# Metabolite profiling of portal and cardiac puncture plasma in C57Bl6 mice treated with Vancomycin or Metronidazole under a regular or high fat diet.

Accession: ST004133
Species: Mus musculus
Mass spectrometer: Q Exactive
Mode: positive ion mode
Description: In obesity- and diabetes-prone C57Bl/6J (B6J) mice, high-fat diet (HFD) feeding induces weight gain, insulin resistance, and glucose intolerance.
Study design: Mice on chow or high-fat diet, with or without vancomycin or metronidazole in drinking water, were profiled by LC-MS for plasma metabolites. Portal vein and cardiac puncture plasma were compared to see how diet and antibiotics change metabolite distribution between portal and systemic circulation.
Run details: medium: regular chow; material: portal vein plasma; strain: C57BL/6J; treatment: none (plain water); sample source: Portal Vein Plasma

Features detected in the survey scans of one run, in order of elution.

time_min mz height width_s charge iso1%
6.94 165.054 1.8e6 1 - -
6.94 158.153 4.5e5 4 1 10
6.94 155.010 5.4e5 3 - -
6.94 347.296 3.6e5 3 1 22
6.94 229.201 2.1e5 2 - -
6.94 116.106 1.9e5 8 - -
6.95 72.080 2.3e6 1 - -
6.95 274.095 2.3e5 3 - -
6.95 750.593 1.8e5 3 1 46
6.95 147.043 1.7e5 4 - -
6.96 123.043 2.9e5 4 - -
6.96 135.101 2.5e5 34 - -
6.96 136.075 2.1e6 3 1 9
6.96 226.043 1.3e6 3 1 10
6.96 194.127 5.5e5 5 - -
6.96 239.147 2.3e5 12 - -
6.96 151.130 2.1e5 3 - -
6.96 396.184 1.7e5 3 - -
6.97 100.075 2.5e5 11 - -
6.97 261.129 2.4e5 4 - -
6.97 119.048 2.0e5 2 - -
6.97 126.054 1.9e5 3 - -
6.97 234.156 1.4e6 5 - -
6.97 608.381 4.1e5 4 1 40
6.97 160.145 1.9e5 3 - -
6.98 154.122 4.1e5 3 - -
6.98 288.153 2.9e5 4 - -
6.98 80.024 2.2e5 2 - -
6.98 613.335 1.9e5 3 - -
6.98 150.127 1.6e6 4 - -
6.98 198.184 4.3e5 37 - -
6.98 391.281 2.5e5 36 - -
6.99 362.017 2.4e5 5 - -
6.99 235.159 2.1e5 5 - -
6.99 692.400 8.2e5 4 - -
6.99 697.355 5.2e5 3 1 56
6.99 102.127 2.5e6 1 - -
7.00 193.122 5.7e5 5 - -
7.00 346.704 2.7e5 3 - -
7.00 193.123 2.9e5 2 - -
7.00 209.104 2.8e5 5 - -
7.01 355.217 5.5e5 2 2 31
7.01 90.976 5.4e5 26 - -
7.01 81.017 3.7e5 25 - -
7.01 693.403 3.5e5 4 - -
7.01 115.122 1.7e5 5 - -
7.02 132.101 7.3e5 2 - -
7.02 185.164 6.9e5 3 - -
7.02 226.950 6.1e5 5 - -
7.02 217.103 4.2e5 9 - -
7.02 146.164 3.2e5 5 - -
7.02 87.055 1.7e5 5 - -
7.03 130.086 5.0e5 1 - -
7.03 240.179 2.0e5 6 - -
7.03 109.075 1.7e5 3 - -
7.03 101.070 8.8e5 3 1 7
7.03 116.081 5.7e5 1 - -
7.04 173.077 5.0e5 4 1 9
7.04 171.184 4.4e5 26 - -
7.04 132.112 1.9e5 2 - -
7.04 143.153 4.3e5 19 - -
7.05 160.107 8.8e5 3 1 7
7.05 173.200 2.8e5 23 1 12
7.05 214.140 1.6e5 2 - -
7.06 116.081 8.6e5 2 1 4
7.06 90.091 4.2e5 3 1 3
7.06 130.086 1.8e6 2 1 7
7.07 192.158 1.3e6 4 - -
7.07 146.979 2.4e5 6 - -
7.07 780.544 2.8e5 3 1 42
7.08 244.051 2.5e5 4 - -
7.09 329.140 4.7e5 4 1 15
7.09 312.038 3.5e5 5 - -
7.09 397.127 2.3e5 3 - -
7.09 482.216 2.1e5 3 1 27
7.09 237.085 1.9e5 4 - -
7.09 87.099 8.4e5 3 1 2
7.09 140.999 2.9e5 9 - -
7.10 173.127 2.0e5 3 - -
7.11 118.097 3.6e5 4 - -
7.12 116.143 2.7e5 4 - -
7.14 133.031 1.8e6 1 - -
7.14 211.068 5.6e5 5 1 10
7.15 652.406 3.6e5 4 1 32
7.15 189.086 2.0e6 4 1 7
7.15 104.052 9.4e5 1 - -
7.15 172.059 3.9e5 4 1 8
7.16 170.024 3.5e5 5 1 4
7.16 131.089 1.6e5 3 - -
7.16 783.630 4.9e5 5 1 51
7.16 130.049 3.9e5 4 - -
7.16 736.426 6.2e5 4 1 37
7.17 130.085 2.5e6 4 - -
7.17 104.052 1.2e6 1 1 4
7.17 166.052 1.0e6 5 1 6
7.17 217.117 2.4e5 4 1 6
7.17 786.649 2.1e6 5 - -
7.17 194.021 1.1e6 4 1 5
7.17 799.661 9.6e5 6 - -
7.17 114.091 5.2e5 4 - -
7.17 102.054 2.0e5 4 - -
7.17 771.630 2.0e5 5 1 47
7.18 377.230 9.2e5 4 2 37
7.18 184.072 4.9e5 14 - -
7.18 368.717 3.7e5 3 2 28
7.18 302.194 3.3e5 4 1 21
7.18 344.226 2.3e5 4 1 20
7.19 757.614 4.8e5 4 1 52
7.19 214.084 1.6e5 10 - -
7.20 774.649 3.6e5 6 - -
7.20 188.034 2.3e5 5 - -
7.20 273.088 1.8e5 3 - -
7.21 114.091 8.5e5 2 - -
7.21 171.148 2.8e6 2 - -
7.21 773.645 7.9e5 5 - -
7.21 192.158 3.5e5 3 1 13
7.21 87.516 1.6e5 2 - -
7.21 759.630 1.0e6 5 1 52
7.21 75.100 6.1e5 2 - -
7.21 100.111 1.7e5 16 - -
7.21 133.098 1.6e5 3 - -
7.22 176.065 2.5e6 3 1 7
7.22 329.140 2.2e5 3 1 18
7.22 140.999 2.7e5 14 - -
7.23 171.148 2.5e6 7 - -
7.23 114.091 9.5e5 2 - -
7.24 731.600 1.4e6 5 1 51
7.24 729.584 6.6e5 4 1 48
7.24 706.583 3.3e5 7 1 23
7.24 312.038 2.6e5 4 - -
7.24 364.103 2.3e5 6 1 15
7.24 781.612 1.7e5 6 - -
7.24 753.580 2.3e5 4 1 50
7.26 123.091 1.0e6 3 1 8
7.26 165.113 1.9e5 21 - -
7.27 78.171 3.4e5 2 - -
7.27 717.584 2.1e5 5 1 45
7.27 162.075 1.8e5 23 - -
7.28 123.091 1.0e6 3 - -
7.28 214.084 1.8e5 6 - -
7.29 236.163 2.4e5 3 1 15
7.30 78.172 4.7e5 5 - -
7.30 443.294 3.0e5 3 1 22
7.30 245.221 1.8e5 3 1 15
7.30 78.283 1.7e5 3 - -
7.30 78.284 2.6e5 3 - -
7.30 114.091 2.1e6 5 1 6
7.30 78.173 6.5e5 3 - -
7.30 130.108 2.9e5 6 - -
7.31 701.553 2.5e6 4 1 47
7.31 719.564 1.8e5 4 - -
7.31 86.096 6.8e5 2 - -
7.31 726.052 1.9e5 3 - -
7.32 357.233 2.0e5 4 2 38
7.33 90.976 1.9e6 1 - -
7.33 399.243 1.2e6 4 2 39
7.33 689.553 1.0e6 4 1 43
7.33 98.096 3.2e5 2 1 9
7.33 780.451 2.6e5 4 1 40
7.34 120.101 2.6e5 6 1 5
7.34 401.721 3.0e5 2 1 12
7.35 75.100 6.0e5 1 - -
7.35 675.537 1.6e5 3 1 49
7.36 711.534 9.1e5 2 1 44
7.36 723.534 8.8e5 2 1 51
7.36 793.537 5.0e5 6 1 44
7.36 242.924 2.0e5 3 - -
7.36 779.521 1.8e5 2 - -
7.36 785.406 1.7e5 3 1 56
7.37 232.114 8.8e5 3 1 9
7.37 697.519 3.7e5 3 1 36
7.38 90.973 6.1e5 2 - -
7.38 296.941 4.0e5 6 - -
7.38 772.848 3.3e5 6 - -
7.39 403.051 3.3e5 3 - -
7.39 101.003 2.8e5 5 - -
7.39 78.092 1.8e5 6 - -
7.39 160.967 6.3e5 7 - -
7.39 771.345 6.0e5 6 1 14
7.39 70.540 3.9e5 6 - -
7.39 70.539 2.2e5 6 - -
7.40 668.864 1.7e6 6 1 13
7.40 737.352 6.6e5 6 2 68
7.40 669.366 4.6e5 5 2 48
7.40 600.878 3.9e5 6 - -
7.40 199.989 3.5e5 6 - -
7.40 78.094 3.5e5 6 - -
7.40 270.975 3.4e5 7 - -
7.40 736.851 2.2e6 6 1 20
7.40 202.179 5.7e5 5 1 13
7.41 236.070 1.6e6 6 1 12
7.41 132.002 1.5e6 7 1 3
7.41 105.042 6.1e5 7 - -
7.41 703.359 5.5e5 6 - -
7.42 135.002 1.0e6 6 - -
7.42 188.088 2.3e5 3 - -
7.42 216.921 1.6e5 5 - -
7.43 185.114 3.8e5 8 - -
7.43 157.083 1.7e5 2 - -
7.43 304.057 2.4e5 6 - -
7.43 362.900 3.7e5 6 - -
7.43 362.904 2.6e5 2 - -
7.44 146.092 6.3e5 3 - -
7.44 636.875 5.3e5 6 - -
7.44 85.648 2.4e5 6 - -
7.44 568.889 5.7e5 6 - -
7.44 92.980 5.1e5 7 - -
7.44 635.372 2.5e5 2 - -
7.45 226.928 3.0e5 6 - -
7.45 277.096 2.7e5 2 - -
7.46 160.107 2.0e5 2 - -
7.46 630.441 3.8e5 5 1 50
7.46 261.129 2.7e5 6 - -
7.46 164.067 1.9e5 2 - -
7.46 608.460 1.8e5 3 - -
7.46 343.067 1.8e5 2 - -
7.47 321.085 2.1e5 2 - -
7.47 104.106 1.6e6 3 - -
7.47 299.104 3.9e5 3 - -
7.48 173.077 7.3e5 6 - -
7.48 217.103 6.6e5 11 1 9
7.48 616.426 1.7e5 3 - -
7.48 628.426 2.8e5 2 1 51
7.49 72.080 1.2e6 1 - -
7.49 118.122 3.4e5 3 - -
7.49 780.544 1.8e5 2 1 54
7.49 200.974 1.8e5 5 - -
7.49 145.108 1.2e6 3 - -
7.49 242.924 2.5e5 6 - -
7.50 126.136 7.0e5 1 - -
7.50 423.734 2.1e5 4 - -
7.51 142.085 2.2e5 7 - -
7.51 569.971 2.1e5 3 - -
7.51 268.960 2.0e5 3 - -
7.51 132.101 9.0e5 2 - -
7.51 501.984 4.4e5 3 - -
7.51 433.997 6.3e5 3 1 12
7.51 366.009 6.2e5 3 - -
7.51 379.246 2.5e5 4 2 46
7.51 606.445 2.5e5 3 1 39
7.52 178.992 3.3e5 8 - -
7.52 505.070 2.2e5 3 1 20
7.52 295.126 2.1e5 3 - -
7.52 230.036 1.7e6 3 1 8
7.52 369.096 1.5e6 3 - -
7.52 602.411 6.3e5 3 1 41
7.52 261.143 6.3e5 3 1 22
7.52 437.083 3.3e5 3 - -
7.52 670.397 1.9e5 3 - -
7.53 421.256 1.1e6 4 2 38
7.53 222.147 4.3e5 2 1 14
7.53 283.124 3.1e5 3 1 15
7.53 573.057 1.8e5 2 1 15
7.53 100.075 1.7e5 15 - -
7.53 119.083 1.7e5 3 - -
7.53 580.430 1.2e6 3 1 35
7.53 301.109 1.0e6 2 1 11
7.53 758.562 3.2e5 8 - -
7.54 440.169 3.0e5 2 1 18
7.54 370.099 1.9e5 3 - -
7.54 377.146 6.6e5 3 1 17
7.54 309.159 4.6e5 3 - -
7.54 238.086 4.5e5 3 - -
7.54 448.219 2.4e5 3 - -
7.54 786.593 2.1e5 7 - -
7.55 141.065 1.2e6 3 1 6
7.55 125.129 4.9e5 3 - -
7.55 174.123 3.7e5 4 - -
7.55 123.055 1.6e5 3 - -
7.55 306.073 8.9e5 4 - -
7.55 572.366 3.1e5 3 1 42
7.56 130.086 1.4e6 4 1 7
7.56 119.089 1.3e6 2 - -
7.56 145.169 2.0e5 15 - -
7.56 600.396 2.0e5 3 1 29
7.57 658.304 5.9e5 3 1 37
7.57 470.157 2.7e5 2 - -
7.57 103.130 2.5e5 15 - -
7.57 254.898 1.9e5 3 - -
7.58 402.169 7.7e5 2 1 18
7.58 606.291 5.0e5 2 1 34
7.58 167.153 3.2e5 25 - -
7.58 300.902 2.8e5 4 - -
7.58 132.101 1.5e6 2 - -
7.58 118.122 1.5e6 3 1 8
7.58 148.096 1.2e6 6 1 8
7.58 216.983 4.4e5 4 - -
7.58 578.414 3.7e5 4 1 39
7.58 144.981 2.4e5 13 - -
7.59 173.020 1.2e6 4 - -
7.59 232.916 8.2e5 4 - -
7.59 195.002 5.7e5 4 1 4
7.59 151.096 3.1e5 11 - -
7.59 183.974 2.5e5 5 - -
7.59 146.117 1.7e5 9 - -
7.59 570.349 1.4e6 4 1 29
7.60 143.153 4.8e5 14 - -
7.60 284.887 3.7e5 4 - -
7.60 262.905 1.1e6 4 - -
7.60 139.122 2.8e5 13 - -
7.60 98.984 2.0e5 6 - -
7.60 89.550 1.9e5 3 - -
7.60 574.380 7.1e5 5 - -
7.60 100.111 1.9e5 10 - -
7.61 548.369 6.3e5 4 1 29
7.61 260.184 4.6e5 3 1 18
7.61 124.937 4.5e5 5 - -
7.61 240.923 2.4e5 3 - -
7.62 382.863 2.4e5 4 - -
7.62 575.383 2.1e5 5 - -
7.63 279.132 2.1e5 3 1 23
7.63 566.318 2.3e6 3 1 31
7.63 130.122 6.3e5 3 1 8
7.63 245.074 5.4e5 14 - -
7.63 88.112 2.5e5 3 - -
7.64 116.106 2.0e5 4 - -
7.64 162.075 2.2e6 3 1 6
7.64 128.106 4.4e5 3 - -
7.64 144.065 2.5e5 5 - -
7.64 135.101 2.1e5 17 - -
7.64 239.147 1.7e5 10 - -
7.64 195.122 4.6e5 11 - -
7.65 396.161 4.2e5 2 1 18
7.65 140.999 2.9e5 22 - -
7.65 401.259 2.6e5 3 2 43
7.65 539.387 7.2e5 3 - -
7.65 572.365 3.5e5 2 1 31
7.65 278.879 2.1e5 2 - -
7.66 550.384 1.7e6 3 1 33
7.66 180.903 1.1e6 2 - -
7.66 590.354 2.7e5 2 1 37
7.66 248.890 2.5e5 2 - -
7.66 158.921 1.7e6 2 - -
7.66 242.924 5.5e5 2 - -
7.67 538.384 2.1e6 3 - -
7.67 443.269 5.8e5 3 2 40
7.67 189.051 3.3e5 3 - -
7.67 628.294 2.4e5 2 - -
7.67 196.877 1.7e6 2 - -
7.67 264.863 3.5e5 2 - -
7.67 81.017 2.8e5 54 - -
7.67 348.824 1.8e5 2 - -
7.67 100.111 1.7e5 5 - -
7.68 258.897 1.3e6 3 1 4
7.68 576.338 7.4e5 3 1 29
7.68 106.950 7.1e5 7 - -
7.68 280.837 5.7e5 2 - -
7.68 588.339 5.7e5 3 1 30
7.68 644.268 3.5e5 3 1 32
7.68 233.077 3.4e5 8 - -
7.68 198.875 2.4e5 2 - -
7.68 480.342 2.2e5 3 1 34
7.68 214.849 8.0e5 4 - -
7.68 105.110 7.7e5 1 - -
7.68 176.893 4.4e5 5 - -
7.68 426.819 4.0e5 4 - -
7.68 342.858 3.5e5 3 - -
7.68 277.103 2.0e5 4 - -
7.68 448.759 1.8e5 3 - -
7.69 453.734 3.4e5 3 1 21
7.69 364.798 3.2e5 3 - -
7.69 298.809 2.0e5 3 - -
7.69 594.740 1.9e5 3 - -
7.69 190.911 2.6e6 5 1 4
7.69 296.811 7.1e5 3 - -
7.69 580.276 7.0e5 3 1 33
7.69 510.781 3.2e5 3 - -
7.69 124.928 2.5e5 2 - -
7.69 464.733 2.5e5 3 - -
7.69 275.875 2.1e5 3 - -
7.70 276.869 1.4e6 5 - -
7.70 358.832 1.3e6 3 1 4
7.70 464.198 3.1e5 3 2 50
7.70 382.770 1.7e5 3 - -
7.70 458.767 2.1e6 3 1 7
7.70 294.841 6.6e5 3 - -
7.70 380.772 4.9e5 3 - -
7.70 610.713 3.9e5 3 - -
7.70 628.685 2.9e5 2 - -
7.70 694.673 2.9e5 2 - -
7.70 778.633 2.4e5 1 - -
7.70 712.645 2.0e5 2 - -
7.71 542.728 1.7e6 2 1 8
7.71 374.806 1.5e6 3 1 5
7.71 442.793 1.2e6 3 1 7
7.71 526.755 9.3e5 3 1 10
7.71 690.250 5.6e5 3 1 39
7.71 79.989 3.3e5 5 - -
7.71 126.920 3.1e5 3 - -
7.71 210.881 3.0e5 3 - -
7.71 794.608 1.7e5 2 - -
7.71 120.065 2.1e6 1 - -
7.71 626.687 4.5e5 2 - -
7.71 546.724 2.3e5 2 - -
7.71 696.672 1.8e5 2 - -
7.72 730.243 1.1e6 3 1 40
7.72 726.212 5.8e5 3 1 42
7.72 548.369 5.1e5 5 - -
7.72 360.830 4.5e5 3 - -
7.72 586.324 3.9e5 3 1 29
